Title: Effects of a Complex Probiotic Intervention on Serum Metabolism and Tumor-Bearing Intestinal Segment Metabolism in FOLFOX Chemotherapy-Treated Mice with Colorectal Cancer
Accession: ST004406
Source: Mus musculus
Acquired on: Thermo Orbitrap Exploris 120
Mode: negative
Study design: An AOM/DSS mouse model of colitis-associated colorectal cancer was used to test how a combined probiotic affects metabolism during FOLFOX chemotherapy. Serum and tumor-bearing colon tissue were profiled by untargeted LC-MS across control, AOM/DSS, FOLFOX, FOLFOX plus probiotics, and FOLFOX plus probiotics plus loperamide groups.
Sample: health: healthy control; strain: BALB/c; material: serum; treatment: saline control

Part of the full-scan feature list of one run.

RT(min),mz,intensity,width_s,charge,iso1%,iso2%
4.17,408.973,1.7e5,3,-,-,-
4.17,306.856,1.7e5,5,-,-,-
4.17,115.003,1.5e5,15,-,-,-
4.17,347.919,1.5e5,3,-,-,-
4.17,372.969,1.5e5,2,-,-,-
4.17,132.030,1.4e5,6,-,-,-
4.17,351.073,1.4e5,5,-,-,-
4.17,235.008,1.3e5,4,-,-,-
4.17,220.939,1.3e5,5,-,-,-
4.17,272.935,1.2e5,3,-,-,-
4.17,192.961,1.2e5,2,-,-,-
4.17,200.944,1.1e5,9,-,-,-
4.17,197.957,1.1e5,3,-,-,-
4.17,313.968,1.1e5,2,-,-,-
4.17,145.014,1.0e5,19,-,-,-
4.17,273.882,1.0e5,2,-,-,-
4.17,426.893,1.0e5,2,-,-,-
4.17,387.832,9.8e4,2,-,-,-
4.17,276.847,9.8e4,7,-,-,-
4.17,237.870,9.8e4,5,-,-,-
4.17,238.869,9.5e4,6,-,-,-
4.17,281.978,8.8e4,5,-,-,-
4.17,392.835,7.6e4,5,-,-,-
4.17,166.014,7.6e4,5,-,-,-
4.17,294.992,7.2e4,5,-,-,-
4.17,283.067,6.7e4,5,-,-,-
4.17,390.962,6.7e4,2,-,-,-
4.17,216.964,6.5e4,2,-,-,-
4.17,82.954,6.4e4,5,-,-,-
4.17,350.912,5.7e4,2,-,-,-
4.17,192.911,5.6e4,3,-,-,-
4.17,350.858,5.2e4,2,-,-,-
4.17,208.937,5.0e4,6,-,-,-
4.17,138.987,4.9e4,4,-,-,-
4.17,342.875,4.9e4,7,-,-,-
4.17,239.870,4.9e4,7,-,-,-
4.17,274.879,4.6e4,2,-,-,-
4.17,407.976,4.3e4,2,-,-,-
4.17,360.952,4.3e4,2,-,-,-
4.17,122.024,4.2e4,13,-,-,-
4.17,163.024,3.5e4,8,-,-,-
4.17,191.965,3.1e4,2,-,-,-
4.17,174.040,3.1e4,3,-,-,-
4.17,277.036,2.8e4,3,-,-,-
4.17,192.022,2.7e4,3,-,-,-
4.17,327.001,2.3e4,5,-,-,-
4.17,200.950,2.3e4,3,-,-,-
4.17,319.047,2.2e4,5,-,-,-
4.17,440.852,2.0e4,3,-,-,-
4.19,262.952,2.5e5,6,-,-,-
4.19,340.930,9.0e4,4,-,-,-
4.19,111.008,8.5e4,2,-,-,-
4.19,282.947,7.0e4,13,-,-,-
4.19,333.058,6.5e4,2,-,-,-
4.19,110.970,6.1e4,10,-,-,-
4.19,212.969,4.0e4,5,-,-,-
4.19,211.971,3.9e4,20,-,-,-
4.19,263.952,3.3e4,2,-,-,-
4.19,364.950,3.3e4,8,-,-,-
4.19,305.000,3.2e4,4,-,-,-
4.19,322.940,2.3e4,5,-,-,-
4.19,216.918,2.0e4,7,-,-,-
4.20,146.965,5.0e5,3,-,-,-
4.20,200.965,1.0e5,14,-,-,-
4.20,243.894,3.4e4,8,-,-,-
4.20,298.922,3.1e4,13,-,-,-
4.21,101.024,5.9e5,15,-,-,-
4.21,85.029,4.1e5,3,1,4,-
4.23,111.008,4.9e5,4,1,6,-
4.23,187.024,2.8e4,8,-,-,-
4.24,303.082,5.4e5,3,-,-,-
4.24,285.072,3.7e5,3,-,-,-
4.24,173.965,1.4e5,19,-,-,-
4.24,171.006,1.2e5,11,-,-,-
4.24,101.981,7.1e4,16,-,-,-
4.24,328.983,2.4e4,21,-,-,-
4.26,162.030,6.5e4,47,-,-,-
4.26,387.025,2.9e4,41,-,-,-
4.26,230.039,2.5e4,19,-,-,-
4.26,335.042,2.2e4,6,-,-,-
4.27,192.972,2.2e4,33,-,-,-
4.27,426.960,2.0e4,35,-,-,-
4.28,189.040,3.6e4,5,-,-,-
4.28,246.981,2.9e4,29,-,-,-
4.28,138.980,1.9e4,11,-,-,-
4.30,345.015,2.7e4,35,-,-,-
4.31,595.770,4.1e4,4,2,59,-
4.32,175.024,7.3e5,4,1,7,-
4.32,157.014,7.4e4,4,-,-,-
4.38,274.975,3.3e4,35,-,-,-
4.38,181.009,2.8e4,33,-,-,-
4.38,298.246,2.1e4,70,-,-,-
4.38,148.970,2.0e4,19,-,-,-
4.39,616.192,7.4e4,2,2,41,-
4.39,242.051,4.5e4,57,-,-,-
4.40,141.016,8.2e5,7,-,-,-
4.40,794.823,7.9e4,3,2,97,-
4.42,344.957,2.9e4,40,-,-,-
4.46,158.993,1.5e5,5,-,-,-
4.46,710.814,8.6e4,5,2,80,-
4.46,660.290,6.8e4,4,2,81,-
4.50,174.988,1.4e5,16,-,-,-
4.53,781.317,2.9e5,4,2,73,-
4.54,305.022,3.1e4,40,-,-,-
4.54,182.031,1.9e4,48,-,-,-
4.55,803.830,5.9e4,2,-,-,-
4.55,381.008,2.9e4,37,-,-,-
4.57,818.851,1.1e6,6,2,88,-
4.57,141.016,9.1e5,6,-,-,-
4.57,88.988,7.9e5,11,-,-,-
4.57,829.842,1.1e5,5,2,76,-
4.57,840.833,4.9e4,4,2,73,-
4.57,837.828,4.0e4,5,2,72,-
4.57,90.984,3.8e4,6,-,-,-
4.57,91.040,3.2e4,5,-,-,-
4.57,848.818,2.8e4,5,2,111,-
4.57,851.823,2.5e4,6,-,-,-
4.57,360.989,2.1e4,26,-,-,-
4.58,133.014,1.3e6,27,-,-,-
4.58,768.327,2.7e5,6,2,82,-
4.58,545.565,8.1e4,5,3,79,-
4.58,203.103,3.9e4,14,-,-,-
4.58,259.022,3.5e4,13,-,-,-
4.58,859.810,2.0e4,3,-,-,-
4.59,796.322,5.3e4,6,2,79,-
4.59,787.316,3.3e4,6,2,104,-
4.59,673.704,3.1e4,6,2,60,-
4.59,779.317,2.4e4,6,2,83,-
4.61,896.902,9.2e4,5,2,83,-
4.61,1088.526,6.6e4,20,-,-,-
4.61,899.876,3.3e4,3,2,100,-
4.61,870.920,3.0e4,17,-,-,-
4.62,804.320,2.1e5,2,2,80,-
4.62,147.029,9.0e4,44,-,-,-
4.62,1088.401,5.0e4,11,2,133,-
4.62,1089.274,3.7e4,8,-,-,-
4.62,305.000,3.3e4,11,-,-,-
4.62,846.377,2.0e4,5,2,91,-
4.63,141.016,9.2e5,6,-,-,-
4.63,101.024,6.4e5,15,-,-,-
4.63,117.019,1.3e5,20,-,-,-
4.63,116.071,1.1e5,21,-,-,-
4.63,195.050,8.9e4,61,-,-,-
4.63,1088.774,8.3e4,15,-,-,-
4.63,161.009,3.6e4,22,-,-,-
4.63,236.987,3.2e4,9,-,-,-
4.63,373.042,3.1e4,19,-,-,-
4.63,969.580,3.0e4,16,-,-,-
4.63,307.263,2.0e4,43,-,-,-
4.64,88.988,9.5e5,9,-,-,-
4.64,242.079,4.2e4,9,-,-,-
4.64,299.005,4.1e4,28,-,-,-
4.64,332.991,3.1e4,16,-,-,-
4.64,969.470,2.2e4,22,-,-,-
4.64,274.989,2.2e4,21,-,-,-
4.64,302.146,2.1e4,7,-,-,-
4.66,967.465,6.1e4,17,-,-,-
4.66,1089.149,3.8e4,14,-,-,-
4.66,969.693,2.7e4,18,-,-,-
4.66,239.016,2.5e4,17,-,-,-
4.66,170.990,2.1e4,37,-,-,-
4.67,967.355,5.2e4,9,-,-,-
4.67,274.140,4.7e4,9,-,-,-
4.68,968.021,4.9e4,12,-,-,-
4.68,968.133,4.1e4,5,-,-,-
4.70,967.576,9.5e4,10,-,-,-
4.70,340.930,7.0e4,19,-,-,-
4.70,205.035,4.8e4,19,-,-,-
4.70,824.249,3.9e4,4,2,103,-
4.70,870.619,3.4e4,9,-,-,-
4.70,463.010,2.0e4,38,-,-,-
4.71,1088.649,9.3e4,15,-,-,-
4.71,1091.030,3.8e4,6,-,-,-
4.71,115.040,3.4e4,45,-,-,-
4.71,305.134,1.9e4,23,-,-,-
4.72,967.910,7.4e4,13,-,-,-
4.72,870.719,4.9e4,13,-,-,-
4.72,378.962,2.7e4,17,-,-,-
4.74,967.687,8.7e4,15,-,-,-
4.74,425.080,3.8e4,13,-,-,-
4.74,968.245,3.6e4,9,1,54,-
4.74,99.008,2.4e4,48,-,-,-
4.74,871.220,2.3e4,8,-,-,-
4.74,870.519,2.0e4,16,2,162,-
4.75,133.014,9.0e5,8,-,-,-
4.75,141.016,9.0e5,10,-,-,-
4.75,88.988,6.4e5,7,-,-,-
4.75,154.062,3.1e5,43,1,8,-
4.75,1089.025,5.7e4,24,-,-,-
4.75,223.019,2.5e4,44,-,-,-
4.76,967.799,6.3e4,20,-,-,-
4.76,611.143,3.9e4,18,1,29,-
4.76,236.064,3.0e4,29,-,-,-
4.77,87.008,3.8e4,17,-,-,-
4.79,870.820,3.9e4,16,-,-,-
4.79,871.121,2.7e4,16,-,-,-
4.80,239.039,1.1e5,38,-,-,-
4.81,116.928,1.3e5,28,-,-,-
4.81,270.002,3.8e4,37,-,-,-
4.83,294.992,1.6e5,33,-,-,-
